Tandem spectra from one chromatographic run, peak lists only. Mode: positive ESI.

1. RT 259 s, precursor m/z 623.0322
m_z <- c(289.9251, 331.9397, 351.9479, 393.9598, 413.9649, 415.9646, 455.9818, 475.9874, 477.9842, 540.0029, 541.0033, 558.0137, 621.4207, 623.0308)
intensity <- c(49, 80, 49, 166, 98, 131, 114, 155, 317, 873, 85, 291, 65, 999)

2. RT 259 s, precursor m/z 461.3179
m_z <- c(95.0420, 123.0808, 189.1360, 193.0605, 255.1097, 321.1877, 322.1972, 335.1683, 458.3396, 459.2227, 459.2874, 459.3374, 459.3738, 461.3162)
intensity <- c(60, 55, 50, 36, 31, 248, 32, 62, 33, 45, 43, 80, 93, 999)

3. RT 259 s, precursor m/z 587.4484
m_z <- c(109.0604, 123.0028, 177.0997, 209.0550, 223.1483, 237.0878, 295.1332, 529.4194, 558.0212, 584.3589, 584.4108, 585.3539, 585.4334, 587.4492)
intensity <- c(11, 14, 11, 16, 11, 17, 11, 12, 15, 11, 23, 419, 144, 999)

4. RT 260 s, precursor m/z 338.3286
m_z <- c(88.0315, 102.0502, 116.0684, 134.0608, 256.2437, 257.2472, 258.2517, 297.2728, 338.3287)
intensity <- c(29, 23, 11, 45, 999, 167, 14, 13, 173)

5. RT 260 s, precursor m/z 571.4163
m_z <- c(111.0394, 115.0376, 121.0657, 135.0442, 144.0170, 155.0763, 169.0549, 207.1125, 235.1138, 568.4028, 569.2548, 569.3224, 569.3978, 571.4167)
intensity <- c(32, 28, 34, 33, 38, 23, 24, 25, 23, 35, 23, 92, 230, 999)

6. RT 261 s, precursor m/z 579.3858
m_z <- c(121.0294, 123.0783, 137.0974, 144.0136, 149.0987, 280.1042, 294.1115, 443.2382, 472.2052, 473.2086, 576.4071, 577.2897, 577.3992, 579.3846)
intensity <- c(111, 135, 119, 205, 139, 184, 224, 108, 154, 106, 126, 129, 536, 999)

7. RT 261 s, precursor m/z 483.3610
m_z <- c(109.0602, 119.0483, 133.0666, 144.0137, 197.0560, 237.0907, 400.1615, 464.1262, 465.1309, 480.3255, 480.5472, 481.2526, 481.3497, 483.3596)
intensity <- c(23, 29, 26, 39, 26, 31, 31, 72, 30, 27, 28, 64, 37, 999)

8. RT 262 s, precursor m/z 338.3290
m_z <- c(81.0250, 88.0321, 95.0431, 97.0594, 109.0264, 116.0663, 123.0802, 134.0640, 161.0643, 256.2435, 257.2491, 266.1729, 336.1771, 338.3292)
intensity <- c(22, 32, 21, 25, 24, 29, 29, 23, 30, 999, 111, 29, 37, 157)

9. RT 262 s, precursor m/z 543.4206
m_z <- c(95.0439, 102.0866, 119.0471, 121.0284, 123.0449, 149.0624, 181.1298, 237.0856, 265.1193, 267.1047, 485.3980, 541.3290, 541.4055, 543.4210)
intensity <- c(5, 17, 7, 7, 9, 8, 6, 7, 5, 6, 6, 89, 141, 999)

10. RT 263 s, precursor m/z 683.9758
m_z <- c(89.0158, 117.0535, 118.0127, 133.0510, 177.0826, 188.0760, 295.1020, 295.1373, 377.2036, 413.2534, 607.3898, 680.4478, 680.5505, 681.4518)
intensity <- c(436, 336, 162, 999, 675, 308, 184, 178, 272, 147, 150, 250, 148, 418)

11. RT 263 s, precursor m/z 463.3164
m_z <- c(81.0238, 108.9863, 109.0608, 148.9905, 158.9780, 214.2266, 321.1891, 327.1819, 328.1873, 329.1855, 335.1682, 460.3517, 461.3192, 463.3229)
intensity <- c(13, 173, 13, 18, 78, 13, 22, 999, 189, 60, 16, 31, 236, 36)

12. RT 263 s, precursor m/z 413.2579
m_z <- c(109.0597, 170.9802, 181.0564, 188.9888, 200.2131, 223.0692, 301.1254, 302.1260, 371.1531, 394.3936, 410.4661, 411.3356, 411.4671, 413.2586)
intensity <- c(80, 82, 69, 260, 55, 64, 884, 159, 117, 99, 172, 338, 78, 999)

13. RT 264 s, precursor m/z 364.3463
m_z <- c(83.0403, 93.0269, 97.0590, 111.0783, 114.0523, 121.0630, 135.0827, 139.0753, 153.0580, 163.1173, 265.2350, 282.2654, 338.2924, 364.3459)
intensity <- c(161, 86, 129, 82, 84, 98, 109, 88, 81, 84, 82, 212, 261, 999)

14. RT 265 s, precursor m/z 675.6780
m_z <- c(97.0589, 109.0613, 111.0777, 114.0520, 125.0590, 128.0704, 135.0820, 142.0891, 149.0990, 303.2888, 321.3010, 322.3039, 338.3287, 339.3324)
intensity <- c(85, 46, 63, 47, 47, 51, 77, 45, 59, 158, 263, 61, 999, 230)

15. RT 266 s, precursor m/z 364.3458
m_z <- c(83.0399, 95.0428, 97.0598, 100.0329, 107.0462, 111.0412, 114.0514, 125.0588, 135.0812, 142.0890, 149.0997, 265.2343, 282.2633, 364.3469)
intensity <- c(159, 99, 117, 73, 64, 80, 107, 78, 83, 59, 84, 69, 216, 999)

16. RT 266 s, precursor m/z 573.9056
m_z <- c(89.0157, 133.0501, 144.0461, 177.0845, 221.1160, 283.1588, 299.0940, 421.2397, 435.2268, 436.2287, 571.3060, 571.3589, 571.4136, 572.3597)
intensity <- c(475, 551, 128, 339, 123, 154, 675, 136, 675, 171, 126, 563, 999, 242)

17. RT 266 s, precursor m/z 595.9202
m_z <- c(71.0381, 89.0170, 97.0589, 103.0349, 124.0475, 125.0949, 133.0483, 183.1824, 283.1585, 285.2600, 593.2880, 593.3408, 593.4042, 594.4111)
intensity <- c(320, 402, 595, 999, 347, 453, 381, 849, 296, 734, 290, 339, 916, 493)

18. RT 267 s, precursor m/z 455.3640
m_z <- c(95.0420, 109.0609, 123.0055, 155.0376, 186.0820, 197.0891, 226.2325, 228.2470, 347.1632, 371.1564, 452.5114, 453.2233, 453.3488, 455.3644)
intensity <- c(7, 8, 8, 7, 7, 7, 12, 25, 8, 7, 12, 9, 150, 999)

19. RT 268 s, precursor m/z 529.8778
m_z <- c(123.0443, 133.0489, 144.0143, 151.0412, 171.1078, 177.0833, 283.0966, 333.1825, 377.1766, 473.3946, 489.2997, 527.2896, 527.3895, 528.2626)
intensity <- c(31, 31, 29, 30, 27, 44, 46, 29, 77, 38, 35, 28, 999, 29)

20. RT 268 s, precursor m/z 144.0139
m_z <- c(70.9465, 71.9531, 80.0035, 85.9741, 97.9656, 98.9851, 111.9831, 112.9905, 113.9763, 113.9930, 114.9866, 121.9299, 126.0000, 144.0148)
intensity <- c(67, 23, 25, 39, 36, 35, 370, 999, 15, 34, 52, 137, 185, 241)

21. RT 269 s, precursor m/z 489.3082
m_z <- c(97.0220, 181.0571, 209.0544, 265.0438, 266.0468, 321.1096, 322.1158, 377.1787, 378.1807, 379.1866, 433.2457, 487.3481, 487.4078, 489.3105)
intensity <- c(38, 37, 39, 427, 58, 464, 113, 513, 171, 45, 109, 225, 999, 58)

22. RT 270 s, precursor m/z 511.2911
m_z <- c(109.0625, 123.0041, 125.0596, 149.1001, 163.0455, 237.0831, 269.1636, 312.3114, 381.3073, 419.2352, 422.4656, 509.2516, 509.3725, 511.2894)
intensity <- c(142, 129, 69, 69, 80, 80, 75, 188, 75, 68, 90, 149, 173, 999)

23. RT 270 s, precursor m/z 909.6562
m_z <- c(89.0167, 133.0503, 175.0653, 177.0850, 369.1761, 427.2374, 563.3715, 821.5994, 888.6706, 906.6028, 906.6533, 907.5391, 907.6318, 909.6561)
intensity <- c(17, 25, 8, 10, 12, 17, 23, 12, 7, 8, 7, 9, 13, 999)

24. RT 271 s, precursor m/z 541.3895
m_z <- c(109.0249, 127.0381, 141.0568, 159.0160, 187.0146, 187.0687, 201.1412, 359.2497, 373.2299, 374.2328, 387.2463, 388.2502, 389.2469, 405.2576)
intensity <- c(168, 64, 225, 86, 286, 60, 138, 66, 463, 104, 999, 234, 63, 239)

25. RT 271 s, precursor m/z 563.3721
m_z <- c(123.0045, 124.0123, 137.0223, 168.0085, 241.0289, 259.0416, 260.0444, 395.2141, 427.2409, 428.2440, 429.2411, 563.3728)
intensity <- c(12, 11, 33, 16, 26, 169, 18, 15, 999, 225, 65, 109)

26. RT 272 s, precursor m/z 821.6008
m_z <- c(89.0168, 90.0196, 133.0511, 134.0539, 184.0445, 278.1734, 427.2421, 563.3723, 564.3751, 733.5475, 818.5732, 819.5093, 819.5790, 821.6011)
intensity <- c(6, 6, 13, 6, 20, 18, 19, 23, 6, 6, 7, 8, 10, 999)

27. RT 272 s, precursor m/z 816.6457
m_z <- c(89.0159, 133.0503, 161.0877, 177.0840, 221.1152, 273.1522, 278.1719, 341.3304, 427.2393, 563.3752, 733.5491, 799.6195, 800.6241, 816.6457)
intensity <- c(654, 999, 106, 634, 131, 204, 232, 246, 110, 208, 183, 123, 139, 277)

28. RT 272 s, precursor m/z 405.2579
m_z <- c(81.0243, 85.0197, 109.0249, 110.0333, 127.0372, 131.0163, 141.0562, 159.0148, 187.0147, 201.1413, 299.2252, 327.2222, 373.2292, 387.2450)
intensity <- c(483, 370, 999, 429, 252, 340, 936, 636, 677, 147, 137, 153, 232, 616)

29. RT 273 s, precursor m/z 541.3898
m_z <- c(81.0240, 109.0250, 110.0318, 127.0389, 141.0571, 159.0159, 187.0146, 201.1411, 327.2210, 373.2299, 374.2333, 387.2463, 388.2490, 405.2585)
intensity <- c(96, 232, 117, 102, 329, 109, 273, 200, 82, 640, 138, 999, 251, 231)

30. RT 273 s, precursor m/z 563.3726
m_z <- c(109.9933, 124.0129, 137.0223, 209.0534, 241.0286, 258.0328, 259.0415, 260.0451, 395.2153, 427.2412, 428.2446, 429.2435, 561.4028, 563.3732)
intensity <- c(14, 17, 33, 12, 30, 13, 164, 15, 22, 999, 230, 68, 15, 94)

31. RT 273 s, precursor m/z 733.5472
m_z <- c(133.0502, 184.0456, 730.5395, 731.5264, 733.5464)
intensity <- c(5, 13, 7, 10, 999)

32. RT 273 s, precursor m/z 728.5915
m_z <- c(89.0159, 132.0301, 133.0503, 177.0849, 184.0465, 253.2686, 341.3268, 487.3022, 536.4984, 685.4407, 686.4442, 711.5668, 726.5939, 728.5941)
intensity <- c(660, 430, 999, 414, 241, 147, 179, 145, 181, 575, 210, 167, 184, 377)

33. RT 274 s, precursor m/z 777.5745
m_z <- c(104.0650, 109.0648, 121.0642, 132.0673, 184.0459, 309.1616, 439.1914, 485.2658, 505.3195, 689.5191, 774.5755, 775.4518, 775.5675, 777.5731)
intensity <- c(117, 48, 48, 39, 929, 45, 74, 39, 38, 46, 69, 50, 130, 999)

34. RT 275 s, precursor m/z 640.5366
m_z <- c(133.0508, 149.0639, 177.0621, 201.1410, 209.0925, 213.0878, 241.0857, 441.2596, 459.3077, 473.2875, 474.2906, 487.3037, 488.3074, 505.3154)
intensity <- c(255, 324, 298, 247, 322, 196, 301, 322, 230, 999, 256, 838, 205, 456)

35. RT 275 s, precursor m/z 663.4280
m_z <- c(168.0088, 209.0538, 265.1212, 309.1142, 359.1016, 360.1057, 465.2970, 495.2659, 527.2979, 528.3009, 529.2988, 660.5123, 661.5123, 663.4273)
intensity <- c(26, 35, 29, 24, 171, 25, 57, 33, 999, 308, 82, 101, 33, 348)

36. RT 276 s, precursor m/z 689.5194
m_z <- c(201.1415, 241.0835, 459.3034, 473.2870, 474.2911, 487.3029, 488.3068, 505.3149, 506.3162, 686.4323, 686.4897, 687.4433, 687.5056, 689.5190)
intensity <- c(86, 102, 81, 298, 110, 349, 120, 243, 122, 108, 74, 99, 164, 999)

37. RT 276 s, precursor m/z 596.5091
m_z <- c(71.0377, 85.0566, 89.0163, 127.1108, 133.0501, 141.1281, 171.1091, 177.0836, 255.1377, 310.2928, 327.1902, 327.3223, 579.4834, 596.5125)
intensity <- c(106, 139, 646, 82, 999, 86, 107, 397, 82, 272, 110, 76, 115, 86)

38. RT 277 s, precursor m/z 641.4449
m_z <- c(121.0632, 149.0630, 177.0621, 181.0947, 201.1408, 209.0920, 227.1044, 441.2604, 459.3067, 473.2873, 474.2914, 487.3035, 488.3067, 505.3148)
intensity <- c(211, 454, 449, 228, 196, 516, 179, 260, 295, 999, 316, 978, 286, 357)

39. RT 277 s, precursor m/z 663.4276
m_z <- c(182.0263, 195.0359, 196.0434, 209.0527, 223.0693, 359.1024, 360.1042, 495.2548, 527.2975, 528.3011, 529.2993, 660.5120, 661.5127, 663.4272)
intensity <- c(48, 48, 25, 24, 24, 196, 37, 22, 999, 308, 85, 96, 28, 357)

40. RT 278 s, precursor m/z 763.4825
m_z <- c(122.0595, 196.0444, 295.0973, 365.1837, 441.1483, 459.1590, 460.1609, 595.2897, 627.3538, 628.3567, 629.3553, 630.3548, 761.5788, 763.4828)
intensity <- c(25, 19, 30, 32, 20, 178, 36, 31, 999, 266, 89, 26, 197, 646)

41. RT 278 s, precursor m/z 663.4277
m_z <- c(182.0273, 195.0357, 196.0440, 223.0725, 237.0882, 359.1021, 360.1057, 495.2578, 527.2977, 528.3014, 529.2992, 660.5118, 661.5148, 663.4280)
intensity <- c(49, 49, 29, 29, 23, 225, 37, 32, 999, 300, 78, 164, 51, 295)

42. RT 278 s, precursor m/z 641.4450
m_z <- c(149.0634, 177.0621, 181.0941, 201.1420, 209.0926, 227.1051, 427.2787, 441.2594, 459.3071, 473.2882, 474.2899, 487.3046, 488.3045, 505.3165)
intensity <- c(359, 310, 191, 246, 420, 214, 152, 386, 223, 999, 291, 587, 160, 280)

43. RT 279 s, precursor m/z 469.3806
m_z <- c(95.0439, 109.0617, 123.0034, 123.0437, 124.0490, 144.0130, 181.0523, 209.0596, 270.3051, 298.3322, 466.5285, 467.3734, 467.5284, 469.3802)
intensity <- c(20, 37, 20, 18, 25, 19, 19, 20, 18, 26, 276, 71, 153, 999)

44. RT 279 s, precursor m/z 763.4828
m_z <- c(210.0618, 295.0957, 309.1179, 365.1840, 441.1528, 459.1604, 460.1653, 565.3485, 595.2905, 627.3536, 628.3555, 629.3563, 761.5783, 763.4827)
intensity <- c(28, 31, 30, 28, 27, 192, 46, 28, 31, 999, 312, 101, 333, 574)

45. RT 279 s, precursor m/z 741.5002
m_z <- c(277.1262, 309.1529, 453.2970, 495.3078, 513.3196, 527.3378, 541.3168, 542.3195, 559.3646, 573.3450, 574.3474, 587.3602, 588.3641, 605.3700)
intensity <- c(317, 241, 217, 288, 274, 321, 862, 310, 333, 999, 366, 913, 269, 458)

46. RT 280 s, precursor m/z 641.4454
m_z <- c(121.0641, 149.0625, 177.0628, 195.0741, 201.1415, 209.0928, 287.1317, 441.2596, 442.2626, 459.3063, 473.2880, 474.2909, 487.3040, 505.3158)
intensity <- c(168, 346, 410, 179, 293, 371, 186, 614, 181, 155, 999, 269, 497, 342)

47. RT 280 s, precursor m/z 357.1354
m_z <- c(95.0422, 97.0241, 111.0418, 139.0761, 155.0721, 284.2903, 328.0792, 354.3624, 355.2696, 357.1356)
intensity <- c(103, 51, 62, 61, 70, 47, 59, 95, 92, 999)

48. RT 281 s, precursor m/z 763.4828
m_z <- c(158.0480, 196.0456, 210.0607, 295.0982, 309.1139, 459.1596, 460.1609, 565.3531, 595.2916, 627.3548, 628.3586, 629.3577, 761.5795, 763.4827)
intensity <- c(29, 20, 24, 43, 20, 162, 29, 21, 47, 999, 377, 108, 725, 746)

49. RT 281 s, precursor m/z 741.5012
m_z <- c(249.1292, 277.1258, 309.1553, 495.3098, 527.3359, 541.3181, 542.3209, 559.3642, 573.3447, 574.3474, 587.3611, 588.3656, 605.3722, 606.3758)
intensity <- c(191, 300, 204, 262, 294, 605, 180, 295, 999, 353, 684, 181, 397, 152)

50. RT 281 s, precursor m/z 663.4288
m_z <- c(195.0358, 251.1065, 259.0403, 359.1022, 439.1934, 495.2598, 527.2969, 528.3026, 551.3265, 660.5115, 661.3889, 661.4640, 661.5171, 663.4277)
intensity <- c(68, 62, 62, 280, 63, 181, 999, 306, 91, 276, 206, 87, 100, 314)

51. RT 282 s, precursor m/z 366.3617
m_z <- c(83.0399, 88.0314, 102.0498, 116.0680, 199.9398, 284.2778, 285.2812, 286.2840, 325.3083, 366.3618)
intensity <- c(10, 24, 28, 12, 20, 999, 205, 18, 17, 218)

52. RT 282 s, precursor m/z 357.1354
m_z <- c(86.9996, 87.9748, 97.0209, 121.0647, 123.0060, 137.0614, 141.0300, 148.0843, 153.0222, 175.0847, 355.1738, 355.2731, 355.3585, 357.1353)
intensity <- c(33, 28, 62, 34, 45, 33, 32, 26, 30, 44, 37, 89, 31, 999)

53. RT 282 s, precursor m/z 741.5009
m_z <- c(217.0984, 249.1281, 277.1260, 309.1547, 495.3095, 527.3372, 541.3171, 542.3192, 559.3638, 573.3452, 574.3470, 587.3606, 588.3650, 605.3711)
intensity <- c(183, 202, 271, 249, 268, 250, 509, 184, 148, 999, 334, 450, 155, 285)

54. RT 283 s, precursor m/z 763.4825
m_z <- c(196.0452, 223.0697, 224.0786, 237.0886, 295.0990, 351.1676, 459.1601, 460.1627, 595.2916, 627.3546, 628.3568, 629.3554, 761.5808, 763.4833)
intensity <- c(37, 33, 20, 24, 46, 40, 228, 44, 49, 999, 294, 89, 307, 816)

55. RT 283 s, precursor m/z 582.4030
m_z <- c(119.0468, 123.0426, 149.0659, 173.1252, 185.1096, 231.1756, 283.1012, 357.1393, 413.2597, 445.2951, 579.3873, 580.4141, 580.5928, 582.4015)
intensity <- c(23, 37, 23, 46, 22, 24, 26, 21, 29, 38, 29, 35, 26, 999)

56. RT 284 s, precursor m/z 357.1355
m_z <- c(87.9769, 95.0418, 102.0913, 109.0621, 123.0470, 127.0761, 153.0570, 155.0784, 165.0598, 181.0587, 329.1257, 354.3598, 355.2725, 357.1359)
intensity <- c(56, 35, 48, 34, 62, 32, 31, 31, 54, 41, 32, 38, 104, 999)

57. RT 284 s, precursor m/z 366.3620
m_z <- c(88.0320, 102.0516, 116.0662, 123.0049, 123.0426, 137.0607, 165.9459, 166.9555, 193.0534, 199.9391, 237.0890, 284.2772, 285.2818, 366.3608)
intensity <- c(37, 24, 27, 24, 29, 17, 40, 35, 17, 182, 32, 999, 206, 211)

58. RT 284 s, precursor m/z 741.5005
m_z <- c(217.0983, 277.1253, 295.1351, 309.1537, 355.1625, 495.3086, 513.3201, 527.3348, 541.3173, 542.3203, 573.3427, 574.3467, 587.3609, 605.3709)
intensity <- c(223, 226, 138, 179, 157, 209, 160, 233, 686, 359, 999, 290, 364, 252)

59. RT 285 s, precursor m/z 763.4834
m_z <- c(123.0046, 223.0703, 295.0953, 323.1304, 351.1656, 459.1581, 460.1638, 595.2884, 627.3549, 628.3574, 629.3597, 760.5397, 761.5796, 763.4830)
intensity <- c(57, 37, 46, 39, 45, 302, 70, 84, 999, 325, 117, 43, 505, 964)

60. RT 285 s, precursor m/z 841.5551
m_z <- c(595.3682, 596.3690, 613.3777, 641.3723, 642.3750, 659.4228, 673.4008, 674.4009, 675.4012, 687.4127, 688.4224, 705.4286, 706.4277, 841.5659)
intensity <- c(256, 135, 160, 563, 274, 170, 999, 310, 157, 410, 168, 400, 211, 181)

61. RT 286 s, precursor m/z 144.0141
m_z <- c(70.9473, 84.9654, 85.9743, 97.9620, 111.9826, 112.9897, 113.9961, 114.9870, 121.9284, 123.9290, 126.0009, 131.9265, 144.0135)
intensity <- c(23, 37, 21, 29, 282, 999, 58, 24, 372, 25, 239, 22, 232)

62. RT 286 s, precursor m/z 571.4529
m_z <- c(123.0051, 137.0212, 169.0564, 173.0495, 177.0593, 209.0548, 219.1086, 313.1839, 357.1350, 568.3288, 568.4260, 569.3143, 569.4382, 571.4531)
intensity <- c(30, 20, 15, 19, 15, 13, 15, 24, 18, 13, 13, 54, 378, 999)

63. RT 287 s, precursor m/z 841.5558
m_z <- c(317.1590, 567.3679, 595.3625, 596.3644, 613.3800, 627.3906, 641.3710, 642.3737, 645.4031, 673.3980, 674.4031, 687.4187, 705.4277, 706.4319)
intensity <- c(176, 129, 282, 119, 305, 180, 749, 328, 112, 999, 360, 216, 408, 287)

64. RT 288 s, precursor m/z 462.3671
m_z <- c(220.0891, 261.1317, 332.2240, 333.2268, 348.2557, 349.2602, 350.2348, 351.2379, 390.2675, 391.2770, 392.2827, 420.3538, 444.3582, 462.3672)
intensity <- c(9, 9, 126, 31, 38, 6, 55, 11, 19, 60, 12, 8, 14, 999)

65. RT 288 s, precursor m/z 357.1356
m_z <- c(87.9779, 109.0633, 121.0670, 123.0442, 123.0782, 142.9051, 155.0370, 160.9188, 210.0634, 354.3969, 355.1404, 355.2034, 355.2710, 357.1363)
intensity <- c(42, 67, 38, 48, 37, 367, 50, 46, 35, 41, 242, 38, 64, 999)

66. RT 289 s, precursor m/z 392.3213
m_z <- c(98.9430, 107.0454, 109.0581, 121.0644, 123.0426, 134.0634, 148.9894, 149.0977, 320.2153, 336.2507, 366.3232, 367.3308, 390.2426, 392.3220)
intensity <- c(109, 106, 56, 64, 55, 181, 99, 49, 51, 51, 93, 54, 95, 999)

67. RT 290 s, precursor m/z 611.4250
m_z <- c(115.0726, 173.1247, 185.1097, 231.1726, 233.1550, 258.0955, 329.1425, 429.2747, 608.4641, 609.2579, 609.3349, 609.3959, 609.4672, 611.4242)
intensity <- c(19, 62, 10, 14, 11, 12, 11, 21, 12, 10, 48, 17, 17, 999)

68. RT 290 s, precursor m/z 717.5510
m_z <- c(144.0128, 184.0437, 195.0707, 219.0777, 269.1181, 443.2143, 495.2589, 551.3330, 607.3879, 663.4567, 714.4965, 715.4787, 715.5362, 717.5513)
intensity <- c(10, 11, 8, 10, 8, 8, 14, 15, 15, 9, 9, 18, 38, 999)

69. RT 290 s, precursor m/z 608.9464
m_z <- c(80.9853, 115.0735, 117.0539, 123.0044, 173.1249, 175.1035, 185.1104, 231.1729, 258.0951, 371.2273, 487.3218, 606.4421, 607.3862, 607.4453)
intensity <- c(104, 460, 114, 124, 999, 107, 116, 292, 105, 113, 129, 141, 150, 211)

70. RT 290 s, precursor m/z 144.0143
m_z <- c(70.9481, 80.0023, 98.9868, 111.9816, 112.9901, 113.9918, 114.9869, 121.9284, 123.9288, 126.0012, 127.0051, 127.9966, 131.9264, 144.0158)
intensity <- c(44, 27, 41, 455, 999, 70, 41, 473, 89, 270, 64, 35, 91, 315)

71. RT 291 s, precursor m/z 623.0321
m_z <- c(290.9084, 331.9366, 351.9466, 393.9615, 413.9676, 415.9660, 455.9800, 457.9763, 475.9888, 477.9843, 540.0040, 541.0047, 558.0154, 623.0320)
intensity <- c(55, 89, 48, 137, 124, 105, 135, 58, 148, 281, 804, 130, 281, 999)

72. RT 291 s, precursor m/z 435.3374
m_z <- c(102.0869, 109.0608, 111.0779, 123.0793, 124.0481, 135.0434, 148.9905, 159.0830, 193.0586, 323.2050, 433.2418, 433.2903, 433.3341, 435.3374)
intensity <- c(21, 20, 17, 33, 29, 21, 22, 17, 20, 66, 28, 29, 33, 999)

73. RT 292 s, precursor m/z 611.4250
m_z <- c(115.0719, 173.1234, 383.1266, 439.1952, 440.1996, 443.3298, 495.2626, 496.2668, 551.3255, 552.3326, 573.3070, 574.3146, 609.3463, 611.4247)
intensity <- c(29, 75, 32, 208, 54, 25, 161, 60, 75, 29, 46, 21, 78, 999)

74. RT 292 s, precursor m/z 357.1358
m_z <- c(87.9774, 107.0452, 111.0419, 119.0483, 137.0613, 142.9050, 160.9184, 275.1767, 354.3592, 355.1379, 355.1844, 355.2698, 355.3682, 357.1371)
intensity <- c(87, 61, 65, 68, 58, 682, 59, 130, 81, 731, 83, 158, 87, 999)

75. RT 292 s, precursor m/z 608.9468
m_z <- c(115.0736, 173.1249, 231.1761, 258.0906, 293.1617, 383.1282, 439.1967, 440.2011, 495.2620, 496.2646, 551.3284, 552.3263, 607.3062, 607.4070)
intensity <- c(124, 288, 53, 50, 62, 200, 999, 263, 656, 189, 386, 129, 61, 68)

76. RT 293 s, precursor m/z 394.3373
m_z <- c(134.0612, 135.0646, 322.2385, 323.2457, 324.2483, 394.3373)
intensity <- c(117, 12, 46, 39, 9, 999)

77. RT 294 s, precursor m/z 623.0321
m_z <- c(331.9389, 351.9481, 393.9596, 394.3372, 395.3401, 413.9655, 415.9632, 455.9807, 457.9759, 475.9885, 477.9844, 540.0031, 558.0151, 623.0322)
intensity <- c(98, 80, 230, 134, 75, 117, 124, 139, 80, 217, 422, 913, 329, 999)

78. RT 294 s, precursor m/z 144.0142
m_z <- c(80.0027, 103.9152, 111.9832, 112.9905, 113.9876, 121.9293, 123.9274, 126.0011, 131.9250, 144.0137)
intensity <- c(35, 40, 406, 999, 42, 631, 57, 451, 99, 343)

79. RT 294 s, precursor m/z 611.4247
m_z <- c(173.1230, 218.1305, 258.0930, 259.0932, 323.0754, 355.1417, 394.3380, 395.3413, 439.2055, 443.3197, 551.3255, 609.2698, 609.3400, 611.4283)
intensity <- c(79, 60, 650, 138, 53, 68, 244, 70, 66, 55, 66, 53, 210, 999)

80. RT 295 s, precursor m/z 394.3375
m_z <- c(134.0611, 135.0643, 322.2383, 323.2458, 324.2485, 394.3373)
intensity <- c(173, 16, 56, 57, 11, 999)

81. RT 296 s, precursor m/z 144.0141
m_z <- c(70.9477, 80.0040, 94.9517, 103.9125, 111.9820, 112.9902, 113.9936, 114.9837, 121.9286, 126.0010, 131.9251, 144.0139)
intensity <- c(42, 34, 38, 51, 231, 999, 78, 31, 484, 208, 58, 278)

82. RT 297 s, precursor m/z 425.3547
m_z <- c(71.0372, 81.0247, 83.0397, 85.0561, 109.0245, 123.0043, 123.0787, 127.0384, 155.0390, 179.0396, 237.0874, 295.1351, 423.1925, 423.3573)
intensity <- c(177, 307, 88, 204, 569, 87, 78, 297, 999, 135, 137, 203, 117, 88)

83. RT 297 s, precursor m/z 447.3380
m_z <- c(123.0437, 124.0471, 148.9902, 169.0560, 173.0488, 193.0588, 321.1900, 322.1935, 391.1997, 391.2326, 444.3324, 445.2562, 445.3153, 447.3381)
intensity <- c(26, 13, 58, 13, 18, 15, 62, 22, 22, 15, 18, 31, 65, 999)

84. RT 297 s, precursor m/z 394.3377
m_z <- c(134.0615, 135.0645, 148.0790, 209.0582, 223.0693, 239.0995, 322.2374, 323.2434, 324.2507, 337.1138, 337.2589, 355.1412, 357.1342, 394.3368)
intensity <- c(156, 14, 41, 16, 9, 9, 76, 55, 16, 9, 12, 10, 9, 999)

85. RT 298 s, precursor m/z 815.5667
m_z <- c(117.0515, 175.1021, 186.0962, 291.2001, 389.2366, 447.2873, 505.3297, 563.3751, 621.4265, 679.4673, 737.5073, 795.5504, 813.5926, 815.5644)
intensity <- c(110, 63, 71, 59, 69, 72, 74, 66, 51, 70, 45, 59, 51, 999)

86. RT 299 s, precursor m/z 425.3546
m_z <- c(71.0375, 81.0238, 85.0571, 109.0249, 127.0384, 128.0434, 155.0379, 156.0422, 173.0514, 179.0389, 183.0318, 235.1096, 237.0892, 423.2245)
intensity <- c(185, 247, 216, 332, 411, 48, 999, 76, 101, 71, 54, 52, 90, 50)

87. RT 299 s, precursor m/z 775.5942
m_z <- c(101.0170, 104.0642, 121.0650, 123.0042, 165.0831, 166.0676, 167.0663, 184.0459, 271.2443, 299.0520, 355.0609, 551.3227, 773.5851, 775.5956)
intensity <- c(9, 8, 7, 7, 9, 25, 13, 22, 8, 9, 16, 9, 49, 999)

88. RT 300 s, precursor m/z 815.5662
m_z <- c(99.0390, 117.0539, 175.1054, 202.1541, 215.1223, 313.1839, 389.2389, 447.2853, 505.3315, 563.3745, 621.4120, 679.4578, 813.5874, 815.5663)
intensity <- c(56, 89, 74, 70, 77, 56, 71, 75, 66, 104, 100, 109, 79, 999)

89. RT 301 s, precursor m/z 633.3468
m_z <- c(115.0720, 173.1199, 175.1048, 235.1048, 265.1155, 269.1194, 515.2313, 543.3992, 557.3101, 593.2819, 630.4980, 630.5439, 631.4569, 633.3468)
intensity <- c(19, 10, 11, 10, 12, 11, 10, 11, 11, 16, 21, 18, 23, 999)

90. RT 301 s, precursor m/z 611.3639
m_z <- c(367.1373, 387.1034, 388.1044, 443.1705, 444.1745, 499.2356, 500.2366, 501.2393, 555.3010, 556.3027, 557.3033, 608.4355, 609.3399, 609.4435)
intensity <- c(35, 156, 30, 442, 93, 999, 297, 48, 287, 70, 28, 106, 65, 35)

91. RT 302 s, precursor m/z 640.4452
m_z <- c(115.0732, 173.1251, 181.0559, 223.0678, 231.1716, 311.2057, 371.2347, 429.2741, 499.2352, 561.3964, 637.5042, 638.4275, 638.5062, 640.4457)
intensity <- c(47, 73, 12, 12, 18, 16, 15, 14, 12, 19, 24, 12, 16, 999)

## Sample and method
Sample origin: Pseudo-nitzschia multistriata
Acquired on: impact HD
Run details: extract: methanol; C18 solid phase extraction; material: culture supernatant (exometabolome)
Title: Pseudo-nitzschia multistriata
Accession: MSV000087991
